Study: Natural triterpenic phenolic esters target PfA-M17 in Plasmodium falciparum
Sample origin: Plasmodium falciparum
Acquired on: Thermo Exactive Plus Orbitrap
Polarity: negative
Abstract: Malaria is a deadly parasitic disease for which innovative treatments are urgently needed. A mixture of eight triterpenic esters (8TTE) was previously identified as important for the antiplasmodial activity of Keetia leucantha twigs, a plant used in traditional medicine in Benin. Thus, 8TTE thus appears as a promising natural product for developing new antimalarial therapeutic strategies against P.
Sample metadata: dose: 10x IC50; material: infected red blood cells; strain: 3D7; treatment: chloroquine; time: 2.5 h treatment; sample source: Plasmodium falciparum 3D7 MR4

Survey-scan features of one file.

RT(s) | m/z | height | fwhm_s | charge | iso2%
1152 | 580.430 | 1.1e6 | 6 | 1 | -
1152 | 610.440 | 1.1e6 | 8 | 1 | -
1152 | 386.289 | 7.8e5 | 5 | - | -
1152 | 608.425 | 5.6e5 | 11 | - | -
1152 | 622.403 | 5.4e5 | 7 | - | -
1152 | 629.508 | 4.6e5 | 3 | - | -
1152 | 609.482 | 4.6e5 | 3 | - | -
1152 | 536.368 | 3.9e5 | 4 | - | -
1153 | 622.513 | 1.5e6 | 4 | 1 | -
1153 | 370.222 | 1.5e6 | 12 | - | -
1153 | 337.206 | 6.8e5 | 9 | - | -
1153 | 307.238 | 6.6e5 | 7 | - | -
1153 | 345.193 | 6.0e5 | 4 | - | -
1153 | 451.316 | 5.9e5 | 5 | - | -
1153 | 624.419 | 5.9e5 | 9 | - | -
1153 | 424.324 | 5.3e5 | 11 | - | -
1153 | 399.357 | 4.8e5 | 7 | - | -
1153 | 594.446 | 4.5e5 | 10 | - | -
1153 | 370.235 | 4.3e5 | 3 | - | -
1153 | 398.272 | 4.3e5 | 8 | - | -
1153 | 332.206 | 3.9e5 | 6 | - | -
1153 | 278.175 | 3.9e6 | 6 | 1 | -
1153 | 367.295 | 3.1e6 | 17 | 1 | -
1153 | 313.248 | 3.0e6 | 5 | 1 | -
1153 | 371.289 | 2.8e6 | 5 | 1 | -
1153 | 335.209 | 2.1e6 | 9 | - | -
1153 | 425.336 | 1.9e6 | 5 | 1 | -
1153 | 645.456 | 1.6e6 | 4 | 1 | -
1153 | 349.224 | 1.5e6 | 5 | - | -
1153 | 344.257 | 9.3e5 | 5 | - | -
1153 | 308.222 | 5.7e5 | 13 | - | -
1153 | 418.313 | 5.4e5 | 3 | - | -
1153 | 351.221 | 5.3e5 | 3 | - | -
1153 | 540.435 | 4.9e5 | 3 | - | -
1153 | 610.513 | 4.7e5 | 3 | - | -
1153 | 324.180 | 4.4e5 | 8 | - | -
1153 | 301.256 | 4.4e5 | 12 | - | -
1153 | 410.308 | 4.1e5 | 4 | - | -
1153 | 421.269 | 4.0e5 | 10 | - | -
1153 | 372.257 | 3.8e5 | 7 | - | -
1153 | 608.497 | 3.8e5 | 3 | - | -
1154 | 596.534 | 3.5e6 | 4 | 1 | -
1154 | 373.310 | 1.8e6 | 4 | 1 | 85
1154 | 661.560 | 1.1e6 | 3 | - | -
1154 | 612.529 | 1.0e6 | 4 | - | -
1154 | 626.435 | 8.8e5 | 4 | - | -
1154 | 368.206 | 8.2e5 | 6 | - | -
1154 | 381.238 | 7.5e5 | 20 | - | -
1154 | 346.238 | 6.9e5 | 4 | - | -
1154 | 541.456 | 6.6e5 | 4 | - | -
1154 | 625.586 | 6.5e5 | 4 | - | -
1154 | 511.420 | 6.3e5 | 3 | - | -
1154 | 347.209 | 6.1e5 | 4 | - | -
1154 | 568.503 | 6.0e5 | 4 | - | -
1154 | 317.198 | 5.9e5 | 3 | - | -
1154 | 626.545 | 5.8e5 | 3 | - | -
1154 | 568.466 | 5.5e5 | 4 | - | -
1154 | 333.194 | 5.4e5 | 8 | - | -
1154 | 559.466 | 4.7e5 | 2 | - | -
1154 | 277.191 | 4.7e5 | 63 | - | -
1154 | 526.420 | 4.1e5 | 3 | - | -
1154 | 328.230 | 3.7e5 | 7 | - | -
1154 | 661.451 | 2.3e6 | 4 | 1 | -
1154 | 311.233 | 2.1e6 | 10 | 1 | -
1154 | 423.321 | 2.0e6 | 12 | - | -
1154 | 384.240 | 1.8e6 | 4 | - | -
1154 | 697.535 | 1.1e6 | 3 | 1 | -
1154 | 702.514 | 1.1e6 | 3 | 1 | -
1154 | 351.227 | 1.0e6 | 11 | - | -
1154 | 581.487 | 1.0e6 | 4 | - | -
1154 | 575.415 | 9.5e5 | 4 | - | -
1154 | 304.167 | 9.3e5 | 4 | - | -
1154 | 331.237 | 8.8e5 | 5 | - | -
1154 | 386.237 | 6.9e5 | 4 | - | -
1154 | 415.352 | 6.4e5 | 8 | - | -
1154 | 298.237 | 5.6e5 | 25 | - | -
1155 | 510.388 | 2.6e6 | 4 | 1 | -
1155 | 428.311 | 2.4e6 | 6 | 1 | -
1155 | 313.164 | 1.8e6 | 6 | 1 | -
1155 | 268.227 | 1.6e6 | 5 | - | -
1155 | 269.174 | 1.5e6 | 7 | - | -
1155 | 345.238 | 1.3e6 | 20 | - | -
1155 | 401.263 | 9.6e5 | 7 | - | -
1155 | 663.468 | 5.6e5 | 3 | - | -
1155 | 250.144 | 5.4e5 | 8 | - | -
1155 | 410.289 | 5.1e5 | 4 | - | -
1155 | 291.206 | 4.4e5 | 6 | - | -
1155 | 270.206 | 3.7e6 | 7 | 1 | -
1155 | 537.388 | 2.6e6 | 4 | 1 | -
1155 | 356.242 | 2.6e6 | 17 | 1 | -
1155 | 329.195 | 1.8e6 | 6 | - | -
1155 | 343.302 | 1.6e6 | 10 | - | -
1155 | 631.477 | 1.5e6 | 4 | 1 | -
1155 | 282.198 | 6.3e5 | 6 | - | -
1155 | 593.487 | 5.8e5 | 7 | - | -
1155 | 405.250 | 5.5e5 | 10 | - | -
1155 | 526.456 | 5.3e5 | 8 | - | -
1155 | 340.231 | 4.6e5 | 21 | - | -
1155 | 309.181 | 4.2e5 | 6 | - | -
1156 | 429.295 | 3.0e6 | 9 | - | -
